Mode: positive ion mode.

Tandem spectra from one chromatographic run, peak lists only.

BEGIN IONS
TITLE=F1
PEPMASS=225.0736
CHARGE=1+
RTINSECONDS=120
225.073 100
93.070 22
180.066 21
85.065 20
90.977 19
147.081 19
99.044 16
123.081 15
95.049 15
167.070 15
209.081 14
165.091 14
107.049 13
107.086 13
END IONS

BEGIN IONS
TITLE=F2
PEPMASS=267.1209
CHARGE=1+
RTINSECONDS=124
267.120 100
91.888 18
123.081 13
72.081 13
86.097 10
166.086 9
109.065 9
191.106 9
251.126 8
141.153 8
181.824 7
151.039 7
95.049 7
70.080 7
END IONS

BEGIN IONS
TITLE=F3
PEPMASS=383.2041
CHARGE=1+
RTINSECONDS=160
383.204 100
109.065 13
86.097 9
120.081 8
91.889 7
380.233 6
225.111 6
95.049 6
81.070 5
111.080 5
116.071 5
72.081 5
367.210 5
97.065 5
END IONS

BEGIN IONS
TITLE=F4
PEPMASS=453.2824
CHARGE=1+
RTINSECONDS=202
453.282 100
180.102 7
435.272 6
89.060 5
93.070 5
123.081 5
84.081 5
125.096 5
107.086 5
97.065 4
196.866 4
80.893 4
103.039 3
204.107 3
END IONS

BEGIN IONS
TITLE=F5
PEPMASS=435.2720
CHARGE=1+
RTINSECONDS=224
435.272 100
125.096 6
189.112 5
419.277 5
91.888 4
85.065 4
227.127 4
315.177 3
95.086 3
93.070 3
171.101 3
81.070 3
97.101 3
95.049 3
END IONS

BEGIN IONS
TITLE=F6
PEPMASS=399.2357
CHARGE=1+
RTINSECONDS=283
399.235 100
111.044 16
71.086 13
101.060 11
85.101 10
128.954 8
129.055 8
255.196 7
153.091 7
320.927 7
90.977 6
85.077 6
80.948 6
123.042 6
END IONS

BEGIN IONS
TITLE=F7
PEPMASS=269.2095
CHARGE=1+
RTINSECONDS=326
269.209 100
135.003 16
132.987 14
69.070 14
95.086 14
97.101 13
81.070 13
57.070 13
109.101 10
200.975 9
83.085 9
119.086 9
125.133 9
123.117 8
END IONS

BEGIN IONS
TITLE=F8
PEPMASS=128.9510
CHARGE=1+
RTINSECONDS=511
87.004 100
113.964 64
77.999 15
96.009 8
84.045 6
86.006 6
111.968 5
84.081 3
88.953 3
60.056 2
112.967 2
82.065 1
72.937 1
87.055 1
END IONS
